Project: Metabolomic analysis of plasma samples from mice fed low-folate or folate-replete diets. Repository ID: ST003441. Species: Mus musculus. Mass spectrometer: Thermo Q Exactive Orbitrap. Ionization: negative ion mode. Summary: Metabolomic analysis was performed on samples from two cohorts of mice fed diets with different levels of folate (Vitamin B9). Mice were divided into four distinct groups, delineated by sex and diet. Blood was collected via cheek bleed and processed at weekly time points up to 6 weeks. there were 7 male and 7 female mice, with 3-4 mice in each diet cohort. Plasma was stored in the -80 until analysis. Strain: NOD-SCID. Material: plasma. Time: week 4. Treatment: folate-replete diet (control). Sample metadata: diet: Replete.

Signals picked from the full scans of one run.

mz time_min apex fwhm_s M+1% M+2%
231.049 5.65 1.9e5 10 - -
347.957 5.65 1.7e5 13 - -
230.053 5.65 1.5e5 6 - -
130.092 5.65 1.3e5 9 - -
101.025 5.65 9.4e4 21 - -
360.124 5.65 7.9e4 57 - -
212.835 5.67 4.0e5 69 - -
336.899 5.67 2.2e5 22 - -
136.101 5.67 2.2e5 16 - -
225.796 5.69 4.4e5 38 - -
125.900 5.69 3.4e5 9 - -
233.155 5.69 1.3e5 80 - -
131.085 5.69 1.1e5 12 - -
272.973 5.71 4.5e5 17 - -
289.986 5.71 3.4e5 22 - -
827.073 5.71 2.1e5 6 - -
258.079 5.71 1.1e5 10 - -
330.943 5.73 1.6e5 14 - -
116.935 5.75 3.2e5 231 - -
292.767 5.75 1.6e5 8 - -
290.983 5.77 2.2e5 23 - -
221.801 5.78 4.8e5 24 - -
172.019 5.78 2.1e5 15 - -
216.831 5.78 1.8e5 68 - -
192.002 5.80 2.7e5 24 - -
89.040 5.80 2.1e5 17 - -
226.969 5.80 1.9e5 21 - -
186.976 5.82 3.6e5 18 - -
186.037 5.82 2.6e5 14 - -
925.715 5.82 2.2e5 18 - -
211.009 5.82 2.2e5 18 - -
89.031 5.84 3.9e5 22 - -
186.973 5.84 3.8e5 15 - -
187.110 5.84 3.3e5 21 - -
89.042 5.84 3.0e5 15 - -
179.956 5.84 2.5e5 18 - -
187.112 5.88 3.1e5 12 - -
187.071 5.88 1.8e5 18 - -
177.958 5.90 4.7e5 13 - -
187.031 5.90 3.8e5 20 - -
190.050 5.90 1.6e5 23 - -
872.605 5.92 2.2e5 31 - -
205.833 5.94 4.6e5 34 - -
200.062 5.96 1.8e5 12 - -
227.202 5.96 1.5e5 78 - -
203.835 5.98 4.6e5 75 - -
151.040 5.98 3.6e5 10 - -
822.582 5.98 9.7e4 57 - -
166.052 5.98 8.4e4 38 - -
247.064 6.00 2.5e5 10 - -
826.741 6.00 2.4e5 20 - -
73.030 6.00 1.8e5 17 - -
282.253 6.00 1.0e5 29 - -
100.986 6.00 8.6e4 153 - -
699.500 6.00 6.3e4 77 - -
174.099 6.02 1.2e5 15 - -
827.075 6.02 1.0e5 8 - -
74.991 6.02 7.6e4 166 - -
246.067 6.02 7.1e4 6 - -
199.171 6.03 1.7e5 172 - -
163.113 6.03 1.7e5 160 - -
155.108 6.03 8.7e4 20 - -
243.124 6.03 8.5e4 16 - -
161.885 6.03 7.8e4 6 - -
874.621 6.03 4.1e4 29 - -
270.102 6.03 4.0e4 7 - -
146.966 6.05 2.1e5 7 - -
235.954 6.05 1.5e5 10 - -
324.073 6.05 8.5e4 13 - -
313.932 6.05 8.3e4 13 - -
201.052 6.05 5.9e4 10 - -
298.914 6.05 5.1e4 20 - -
444.200 6.05 5.0e4 13 - -
241.218 6.05 4.8e4 17 - -
892.576 6.05 3.9e4 52 - -
845.582 6.07 1.8e5 70 - -
263.078 6.07 1.5e5 14 - -
130.081 6.07 9.1e4 14 - -
205.868 6.07 8.1e4 94 - -
250.818 6.07 5.2e4 6 - -
269.126 6.07 4.7e4 13 - -
153.093 6.07 4.0e4 20 - -
218.829 6.07 3.5e4 13 - -
150.921 6.09 1.6e5 9 - -
159.887 6.09 1.3e5 10 - -
235.171 6.09 1.2e5 160 - -
130.083 6.09 1.1e5 14 - -
352.052 6.09 7.6e4 7 - -
141.092 6.09 4.9e4 155 - -
248.820 6.09 4.5e4 8 - -
725.516 6.09 4.3e4 24 - -
456.118 6.09 4.2e4 15 - -
130.126 6.09 3.4e4 7 - -
223.134 6.09 3.4e4 16 - -
330.070 6.11 2.4e5 14 - -
152.920 6.11 5.5e4 9 - -
146.025 6.11 5.2e4 161 - -
106.041 6.11 4.9e4 15 - -
130.050 6.11 4.4e4 9 - -
185.869 6.11 3.5e4 7 - -
131.072 6.11 3.5e4 8 - -
152.003 6.13 3.6e5 14 - -
130.093 6.13 1.3e5 10 - -
763.567 6.13 8.4e4 50 - -
166.062 6.13 5.3e4 15 - -
470.191 6.13 4.4e4 9 - -
197.958 6.13 4.2e4 41 - -
281.151 6.13 3.8e4 47 - -
219.171 6.13 3.8e4 14 - -
137.110 6.13 3.5e4 8 - -
280.904 6.13 3.4e4 10 - -
136.101 6.15 1.6e5 13 - -
329.049 6.15 8.2e4 12 - -
849.610 6.15 7.2e4 41 - -
619.304 6.15 5.2e4 14 - -
293.071 6.15 3.8e4 17 - -
125.900 6.17 3.2e5 23 - -
268.071 6.17 1.9e5 16 - -
235.040 6.17 1.1e5 16 - -
181.037 6.17 9.1e4 14 - -
448.029 6.17 7.1e4 19 - -
384.154 6.17 5.9e4 14 - -
347.147 6.17 4.8e4 17 - -
479.166 6.17 4.5e4 14 - -
327.234 6.17 4.3e4 24 - -
94.069 6.17 3.6e4 40 - -
331.073 6.17 3.5e4 10 - -
766.544 6.17 3.4e4 15 - -
89.028 6.19 3.4e5 7 - -
535.155 6.19 3.0e5 14 28 -
365.092 6.19 2.3e5 17 - -
406.135 6.19 1.2e5 10 - -
203.869 6.19 9.3e4 99 - -
157.013 6.19 8.5e4 13 - -
131.085 6.19 8.2e4 7 - -
304.053 6.19 5.7e4 10 - -
235.122 6.19 5.4e4 139 - -
122.073 6.19 5.3e4 15 - -
130.931 6.19 5.1e4 40 - -
351.057 6.19 5.0e4 15 - -
241.145 6.19 3.5e4 39 - -
169.099 6.21 2.4e5 99 - -
116.035 6.21 1.9e5 13 - -
557.138 6.21 1.8e5 13 22 -
543.141 6.21 1.8e5 15 28 -
231.099 6.21 7.9e4 23 - -
366.965 6.21 5.7e4 22 - -
356.007 6.21 5.1e4 9 - -
272.973 6.21 4.4e4 22 - -
81.046 6.21 3.4e4 15 - -
116.072 6.23 3.2e5 14 - -
173.010 6.23 1.7e5 26 - -
178.073 6.23 1.3e5 14 - -
169.018 6.23 1.2e5 12 - -
364.096 6.23 6.7e4 16 - -
154.063 6.23 5.8e4 23 - -
94.982 6.23 5.0e4 10 - -
159.030 6.23 4.9e4 39 - -
142.051 6.23 3.6e4 14 - -
267.059 6.25 1.2e5 17 - -
230.115 6.25 9.1e4 19 - -
305.030 6.25 6.4e4 15 - -
450.027 6.25 5.2e4 16 - -
239.093 6.25 4.1e4 53 - -
156.103 6.25 3.5e4 14 - -
478.162 6.27 2.2e5 20 - -
239.060 6.27 7.7e4 40 - -
542.144 6.27 5.0e4 15 - -
155.072 6.27 4.4e4 158 - -
226.109 6.27 3.6e4 41 - -
371.048 6.27 3.6e4 15 - -
114.936 6.29 4.7e5 71 - -
217.053 6.29 2.0e5 11 - -
206.972 6.29 5.6e4 11 - -
213.114 6.29 4.9e4 26 - -
177.093 6.29 4.8e4 24 - -
216.057 6.29 4.5e4 12 - -
181.087 6.29 4.3e4 143 - -
182.083 6.29 3.4e4 7 - -
160.062 6.31 9.0e4 26 - -
128.030 6.31 5.2e4 13 - -
133.051 6.31 4.2e4 7 - -
127.052 6.31 3.4e4 12 - -
289.141 6.33 3.0e5 18 16 -
449.025 6.33 2.5e5 21 - -
493.146 6.33 1.9e5 13 26 -
396.117 6.33 1.8e5 11 - -
217.083 6.33 1.5e5 15 - -
425.113 6.33 1.1e5 14 - -
320.162 6.33 7.3e4 9 - -
211.098 6.33 6.6e4 22 - -
527.003 6.33 6.3e4 16 - -
182.050 6.33 5.8e4 19 - -
395.103 6.33 5.7e4 9 - -
318.998 6.33 5.2e4 12 - -
236.977 6.33 4.0e4 13 - -
610.228 6.33 3.8e4 6 - -
161.046 6.35 1.8e5 25 - -
418.099 6.35 8.5e4 12 - -
295.771 6.35 8.5e4 12 - -
216.969 6.35 7.6e4 15 - -
225.089 6.35 6.8e4 11 - -
128.072 6.35 4.5e4 28 - -
95.025 6.35 4.4e4 20 - -
177.041 6.35 4.3e4 13 - -
304.771 6.35 4.0e4 9 - -
88.041 6.35 3.8e4 20 - -
296.115 6.35 3.6e4 34 - -
242.104 6.35 3.5e4 21 - -
126.905 6.36 2.7e5 11 - -
150.040 6.36 2.0e5 15 - -
226.802 6.36 1.2e5 11 - -
217.836 6.36 1.2e5 13 - -
100.041 6.36 9.5e4 16 - -
300.987 6.36 9.2e4 14 - -
157.087 6.36 7.6e4 46 - -
264.161 6.36 7.5e4 154 - -
297.769 6.36 6.8e4 13 - -
203.008 6.36 5.5e4 6 - -
315.735 6.36 5.4e4 12 - -
140.055 6.36 5.3e4 12 - -
303.998 6.36 5.2e4 15 - -
188.037 6.36 4.6e4 18 - -
316.740 6.36 4.0e4 6 - -
139.007 6.38 4.3e5 15 - -
215.838 6.38 2.2e5 12 - -
205.090 6.38 1.5e5 13 - -
223.009 6.38 1.2e5 12 - -
339.124 6.38 8.4e4 15 - -
162.078 6.38 8.2e4 11 - -
129.033 6.38 5.7e4 13 - -
764.569 6.38 4.7e4 43 - -
113.061 6.38 4.7e4 26 - -
313.737 6.38 4.6e4 9 - -
380.131 6.38 4.6e4 19 - -
98.398 6.38 4.3e4 13 - -
299.070 6.38 3.9e4 12 - -
144.046 6.38 3.6e4 138 - -
194.119 6.38 3.4e4 31 - -
857.526 6.40 1.6e5 45 60 -
320.063 6.40 1.3e5 13 - -
236.106 6.40 8.7e4 143 - -
156.054 6.40 8.3e4 18 - -
861.556 6.40 8.0e4 35 54 -
883.541 6.40 7.5e4 35 49 -
960.652 6.40 7.1e4 14 - -
818.258 6.40 6.4e4 13 - -
156.067 6.40 6.4e4 56 - -
186.056 6.40 6.0e4 12 - -
833.523 6.40 5.8e4 26 - -
282.110 6.40 5.4e4 25 - -
121.041 6.40 4.9e4 14 - -
988.682 6.40 4.8e4 15 - -
176.057 6.40 4.8e4 14 - -
484.994 6.40 4.8e4 20 - -
218.967 6.40 4.7e4 15 - -
328.156 6.40 4.5e4 27 - -
225.934 6.40 4.3e4 8 - -
580.181 6.40 4.2e4 5 - -
306.769 6.40 4.1e4 9 - -
909.555 6.40 3.9e4 26 - -
236.060 6.40 3.7e4 15 - -
136.863 6.42 3.9e5 76 - -
407.173 6.42 2.4e5 11 26 -
224.804 6.42 1.7e5 13 - -
465.305 6.42 1.3e5 48 39 -
153.055 6.42 9.6e4 12 - -
130.067 6.42 5.4e4 19 - -
208.935 6.42 4.6e4 27 - -
243.136 6.42 4.5e4 32 - -
141.003 6.42 3.7e4 22 - -
152.036 6.42 3.6e4 118 - -
349.008 6.42 3.5e4 8 - -
280.120 6.42 3.5e4 18 - -
252.909 6.42 3.4e4 9 - -
142.067 6.44 2.6e5 15 - -
354.108 6.44 2.6e5 13 23 -
445.130 6.44 1.3e5 12 37 -
374.116 6.44 1.1e5 16 - -
640.246 6.44 9.4e4 13 39 -
302.052 6.44 9.1e4 16 - -
109.041 6.44 8.1e4 66 - -
279.061 6.44 6.5e4 11 - -
89.047 6.44 5.6e4 21 - -
173.082 6.44 5.1e4 21 - -
90.954 6.44 4.6e4 8 - -
236.950 6.44 4.6e4 8 - -
419.012 6.44 4.5e4 82 - -
311.115 6.44 4.4e4 109 - -
342.168 6.44 4.2e4 40 - -
126.056 6.44 3.5e4 32 - -
860.543 6.44 3.4e4 16 - -
411.128 6.44 3.4e4 8 - -
887.566 6.46 2.3e5 41 35 -
330.997 6.46 2.1e5 22 - -
204.081 6.46 1.5e5 14 - -
87.045 6.46 1.4e5 168 - -
159.093 6.46 1.3e5 18 - -
150.018 6.46 9.9e4 16 - -
655.229 6.46 9.6e4 11 - -
455.026 6.46 8.6e4 16 - -
410.087 6.46 7.5e4 9 - -
403.045 6.46 7.2e4 14 - -
218.046 6.46 6.0e4 14 - -
352.108 6.46 5.4e4 22 - -
170.119 6.46 4.9e4 160 - -
98.398 6.46 4.7e4 24 - -
385.035 6.46 4.6e4 12 - -
308.082 6.46 3.8e4 13 - -
596.124 6.46 3.8e4 15 - -
370.082 6.46 3.5e4 6 - -
203.079 6.48 3.6e5 16 - -
142.999 6.48 1.7e5 15 - -
336.899 6.48 1.5e5 35 24 -
328.024 6.48 1.1e5 25 - -
379.979 6.48 9.4e4 11 - -
451.138 6.48 8.3e4 15 - -
437.016 6.48 6.8e4 16 - -
961.656 6.48 5.4e4 13 80 -
756.561 6.48 4.6e4 67 - -
335.903 6.48 4.5e4 25 - -
185.119 6.48 4.5e4 32 - -
361.968 6.48 4.1e4 16 - -
308.015 6.48 4.0e4 16 - -
461.161 6.48 4.0e4 75 - -
324.006 6.48 3.4e4 19 - -
140.987 6.50 1.6e5 13 - -
253.020 6.50 1.3e5 21 - -
408.975 6.50 5.1e4 19 - -
330.001 6.50 4.9e4 25 - -
386.183 6.50 4.6e4 39 - -
219.171 6.50 3.8e4 28 - -
281.032 6.50 3.6e4 20 - -
310.097 6.52 1.6e5 16 - -
265.057 6.52 1.4e5 25 - -
265.094 6.52 5.1e4 15 - -
402.135 6.52 4.1e4 27 - -
224.093 6.52 3.8e4 41 - -
280.087 6.52 3.8e4 8 - -
81.046 6.52 3.3e4 22 - -
322.010 6.54 2.4e5 28 - -
253.050 6.54 1.5e5 13 - -
241.039 6.54 1.3e5 19 - -
392.127 6.54 9.7e4 22 - -
316.111 6.54 6.1e4 15 - -
170.083 6.54 5.0e4 94 - -
233.925 6.54 4.4e4 24 - -
307.085 6.54 4.3e4 18 - -
396.866 6.56 3.9e4 28 - -
113.036 6.56 3.5e4 39 - -
241.218 6.56 3.5e4 25 - -
182.013 6.58 1.1e5 12 - -
229.156 6.58 8.8e4 22 - -
337.143 6.58 7.0e4 21 - -
189.089 6.58 4.7e4 12 - -
89.003 6.58 3.5e4 31 - -
495.120 6.60 4.7e5 22 - -
201.114 6.60 1.2e5 24 - -
277.145 6.60 5.3e4 115 - -
173.540 6.60 5.0e4 22 - -
348.088 6.62 4.0e5 24 17 -
125.900 6.62 2.6e5 26 - -
411.091 6.62 5.2e4 29 - -
240.891 6.62 5.1e4 13 - -
303.766 6.62 4.2e4 41 - -
424.174 6.62 3.9e4 9 - -
169.062 6.62 3.5e4 15 - -
94.984 6.62 3.4e4 8 - -
292.892 6.64 4.9e4 18 - -
254.016 6.64 4.7e4 32 - -
121.051 6.64 4.1e4 11 - -
232.925 6.66 2.7e5 25 - -
496.123 6.66 1.1e5 25 - -
199.000 6.66 7.4e4 168 - -
150.068 6.66 5.2e4 15 - -
142.992 6.66 4.2e4 9 - -
467.142 6.66 4.1e4 11 - -
280.904 6.66 3.9e4 14 - -
361.039 6.66 3.4e4 8 - -
296.764 6.68 1.4e5 46 - -
294.180 6.68 9.9e4 142 - -
298.914 6.68 6.3e4 15 - -
372.972 6.68 4.2e4 32 - -
317.997 6.68 3.9e4 5 - -
446.169 6.68 3.6e4 9 - -
156.944 6.68 3.5e4 19 - -
185.057 6.68 3.4e4 18 - -
139.007 6.70 4.9e5 68 - -
144.031 6.70 3.2e5 12 - -
194.906 6.70 1.4e5 36 - -
194.058 6.70 8.2e4 15 - -
264.061 6.70 6.8e4 13 - -
142.051 6.70 6.8e4 15 - -
223.073 6.70 3.5e4 11 - -
340.105 6.72 1.1e5 15 - -
116.929 6.72 9.1e4 55 - -
82.030 6.72 4.9e4 18 - -
192.034 6.72 3.9e4 11 - -
114.020 6.72 3.9e4 46 - -
145.062 6.72 3.8e4 9 - -
